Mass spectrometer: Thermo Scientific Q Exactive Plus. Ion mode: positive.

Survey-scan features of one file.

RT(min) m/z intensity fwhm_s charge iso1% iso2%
1.27 256.1295 7.9e5 2 - - -
1.27 294.1187 7.9e5 2 - - -
1.27 137.0515 7.7e5 2 - - -
1.27 238.0708 7.6e5 2 - - -
1.27 226.0714 7.5e5 2 - - -
1.27 120.0114 7.1e5 2 - - -
1.27 545.2078 7.1e5 2 - - -
1.27 140.0344 6.9e5 2 - - -
1.27 205.0820 6.9e5 3 - - -
1.27 235.0385 6.9e5 3 - - -
1.27 292.1030 6.9e5 3 - - -
1.27 99.0442 6.8e5 4 - - -
1.27 290.1349 6.6e5 2 - - -
1.27 403.1351 6.5e5 2 - - -
1.27 205.0709 6.3e5 3 - - -
1.27 818.3502 6.0e5 3 - - -
1.27 240.1095 5.7e5 2 - - -
1.27 190.1076 5.7e5 3 - - -
1.27 400.1819 5.7e5 2 - - -
1.27 176.0556 5.7e5 3 - - -
1.27 103.0391 5.7e5 6 - - -
1.27 136.0619 5.5e5 2 - - -
1.27 277.1035 5.5e5 3 - - -
1.27 246.1092 5.5e5 3 - - -
1.27 432.1727 5.4e5 2 - - -
1.27 332.1459 5.1e5 2 - - -
1.27 106.0490 5.0e5 3 - - -
1.28 215.1394 1.6e6 5 - - -
1.28 497.1979 1.2e6 3 - - -
1.28 109.0285 7.1e5 5 - - -
1.28 144.0658 6.0e5 5 - - -
1.28 351.1764 5.5e5 4 - - -
1.28 174.1128 5.3e5 4 - - -
1.30 121.0510 3.6e6 4 - - -
1.30 188.1157 1.3e6 4 2 22 -
1.30 111.0442 1.1e6 5 - - -
1.30 344.1343 8.0e5 9 - - -
1.30 176.0742 6.9e5 4 - - -
1.30 566.2450 5.5e5 5 - - -
1.32 190.0712 4.7e6 4 1 7 -
1.32 172.0607 6.9e5 6 - - -
1.34 318.1201 2.0e6 5 1 13 -
1.34 371.1452 1.8e6 4 1 16 -
1.34 473.1768 6.7e5 5 1 23 -
1.34 97.0649 6.0e5 5 - - -
1.34 405.1618 5.9e5 5 - - -
1.35 195.1229 1.9e6 32 1 10 -
1.35 161.0811 1.6e6 5 1 8 -
1.35 115.0503 1.3e6 6 - - -
1.35 267.1705 7.8e5 26 - - -
1.35 125.0599 6.7e5 5 - - -
1.35 260.1971 6.6e5 4 - - -
1.36 95.0492 3.3e6 5 1 6 -
1.36 233.1499 2.5e6 4 1 13 -
1.36 363.1552 1.9e6 3 1 19 -
1.36 208.0640 9.3e5 4 - - -
1.36 107.0491 9.2e5 6 - - -
1.36 240.1808 8.9e5 10 - - -
1.36 268.1043 8.7e5 5 - - -
1.36 439.1215 6.7e5 9 1 19 -
1.36 137.0598 5.7e5 5 - - -
1.37 205.1186 3.2e6 5 1 8 -
1.37 305.0982 2.4e6 5 1 14 -
1.37 486.1720 1.6e6 4 1 24 -
1.37 744.2924 1.6e6 5 1 35 10
1.37 423.1475 1.1e6 9 1 15 -
1.37 131.0705 5.2e5 219 - - -
1.39 401.1657 2.2e6 5 1 13 9
1.40 121.0649 3.8e6 5 - - -
1.40 142.1229 1.3e6 5 - - -
1.40 176.0920 9.7e5 5 1 10 -
1.41 441.1541 1.0e6 7 1 15 -
1.41 497.1980 8.6e5 5 1 28 -
1.41 545.2078 7.9e5 6 1 24 -
1.43 563.2186 2.1e6 7 1 23 5
1.43 232.1295 1.9e6 5 1 9 -
1.43 532.2602 1.4e6 7 1 25 -
1.43 221.0924 1.1e6 5 - - -
1.44 246.1452 2.5e6 5 1 10 -
1.44 133.1081 5.1e5 3 - - -
1.44 286.1400 5.1e5 10 - - -
1.45 189.1236 4.5e6 6 1 9 -
1.45 132.0958 2.4e6 8 - - -
1.45 262.0383 1.5e6 5 - - -
1.46 294.1186 4.1e6 5 1 13 -
1.46 276.1081 2.6e6 5 1 14 -
1.46 694.3134 1.0e6 5 1 32 10
1.46 226.1553 7.2e5 5 - - -
1.48 241.1549 3.0e6 24 1 14 -
1.48 152.0569 2.8e6 5 1 5 -
1.48 101.0234 2.5e6 5 1 3 -
1.48 431.2026 8.2e5 4 1 19 -
1.48 425.2131 8.1e5 4 1 21 -
1.48 147.0764 8.0e5 5 - - -
1.48 206.1026 6.9e5 5 - - -
1.49 188.0555 1.4e6 5 - - -
1.49 319.1502 1.0e6 4 - - -
1.49 170.0450 9.7e5 5 - - -
1.49 355.1503 8.3e5 5 1 19 -
1.49 142.0499 5.8e5 6 - - -
1.50 162.0552 1.8e6 6 1 7 -
1.50 269.0883 1.5e6 5 1 10 -
1.50 129.1024 1.1e6 5 - - -
1.50 224.0556 8.2e5 5 - - -
1.50 132.0661 5.6e5 5 - - -
1.52 219.1342 2.5e6 5 1 10 -
1.52 103.0543 1.2e6 16 - - -
1.52 406.1723 7.0e5 4 - - -
1.53 426.1542 1.7e6 12 1 18 -
1.53 136.0217 6.5e5 632 - - -
1.56 151.0616 3.3e6 5 1 7 -
1.57 229.1186 4.9e6 5 1 11 -
1.57 98.5121 2.3e6 19 - - -
1.57 233.1134 1.4e6 6 1 12 -
1.57 800.3398 7.8e5 14 - - -
1.57 436.1929 6.3e5 11 1 18 -
1.58 276.1444 1.1e6 11 1 14 -
1.58 212.1030 8.0e5 5 - - -
1.58 783.3134 7.3e5 12 1 36 14
1.61 914.4078 1.8e6 7 1 39 10
1.61 87.0936 5.7e5 9 - - -
1.62 118.0864 4.6e6 18 - - -
1.62 261.1448 4.4e6 6 1 11 -
1.62 220.1183 1.9e6 26 1 12 -
1.62 218.0484 6.3e5 6 - - -
1.62 190.0710 5.6e5 5 - - -
1.64 152.0569 2.4e6 5 - - -
1.66 257.1134 2.8e6 6 1 11 -
1.66 132.0979 2.7e6 2 - - -
1.66 153.0660 1.1e6 7 1 7 -
1.66 268.1043 1.0e6 5 1 12 -
1.68 129.0660 8.1e5 6 - - -
1.72 88.0759 3.2e6 18 - - -
1.72 182.0676 1.2e6 6 1 6 -
1.74 215.1395 3.3e6 7 1 10 -
1.74 184.0607 6.9e5 8 1 9 -
1.74 203.1394 5.1e5 9 1 9 -
1.75 240.1808 5.9e5 18 - - -
1.77 264.1445 6.8e5 27 - - -
1.79 88.0759 4.8e6 4 - - -
1.82 151.0967 4.8e6 8 1 6 -
1.82 196.1546 3.4e6 8 1 8 -
1.82 168.1233 1.5e6 7 1 5 -
1.82 89.0599 6.1e5 17 - - -
1.85 182.1026 5.3e5 6 - - -
1.87 210.1339 8.4e5 7 1 8 -
1.90 254.1612 3.0e6 8 1 11 -
1.91 153.0410 7.1e5 8 1 5 -
2.01 290.1349 1.1e6 7 1 13 -
2.07 89.0792 2.8e6 3 1 2 -
2.08 286.1401 2.0e6 13 1 14 -
2.08 204.0870 6.2e5 10 1 8 -
2.12 100.0758 4.9e6 15 - - -
2.15 143.0705 1.7e6 10 1 7 -
2.15 441.1971 1.4e6 10 1 20 5
2.15 203.0916 1.3e6 10 1 9 -
2.15 97.0286 8.7e5 13 1 6 -
2.15 85.0287 7.7e5 14 1 5 -
2.16 638.2872 2.9e6 10 1 26 7
2.29 100.1122 6.0e5 89 1 7 -
2.32 88.0759 4.1e6 4 - - -
2.32 217.1550 2.3e6 8 1 10 -
2.34 173.1287 2.3e6 10 - - -
2.36 247.1289 8.9e5 8 1 12 -
2.36 122.0965 5.4e5 53 - - -
2.38 162.1126 5.9e5 10 1 10 -
2.39 100.0721 1.1e6 10 - - -
2.42 167.0565 1.3e6 11 1 6 -
2.43 643.2420 7.9e5 14 1 25 -
2.44 786.3387 1.1e6 7 1 34 12
2.45 216.1425 5.7e5 34 - - -
2.45 187.1442 5.4e5 56 1 10 -
2.48 118.0863 3.5e6 38 - - -
2.50 279.1010 2.7e6 7 1 10 5
2.50 113.9638 1.5e6 105 - - -
2.51 88.0758 2.7e6 11 - - -
2.51 105.0699 1.1e6 45 - - -
2.51 173.1649 9.4e5 9 1 10 -
2.51 91.0542 6.8e5 12 - - -
2.53 118.0863 3.7e6 3 - - -
2.55 145.1336 1.1e6 22 - - -
2.56 118.0863 3.8e6 3 - - -
2.58 168.0292 6.1e5 10 - - -
2.58 120.0758 5.8e5 18 - - -
2.61 199.1441 4.8e6 9 1 11 -
2.62 127.0502 4.4e6 11 1 5 -
2.62 118.0863 3.8e6 4 - - -
2.62 166.0789 1.5e6 11 - - -
2.62 265.1547 8.1e5 10 1 19 -
2.62 243.0977 5.7e5 10 1 10 -
2.63 91.0542 1.1e6 6 - - -
2.63 408.1764 6.7e5 6 1 33 -
2.63 166.0762 6.4e5 15 - - -
2.63 174.1280 5.3e5 644 - - -
2.66 107.0492 2.0e6 10 1 10 -
2.66 120.0762 1.1e6 10 - - -
2.67 166.0792 2.3e6 9 - - -
2.67 328.1391 2.2e6 13 1 16 3
2.69 149.0598 2.3e6 9 1 11 -
2.69 91.0542 1.4e6 6 1 8 -
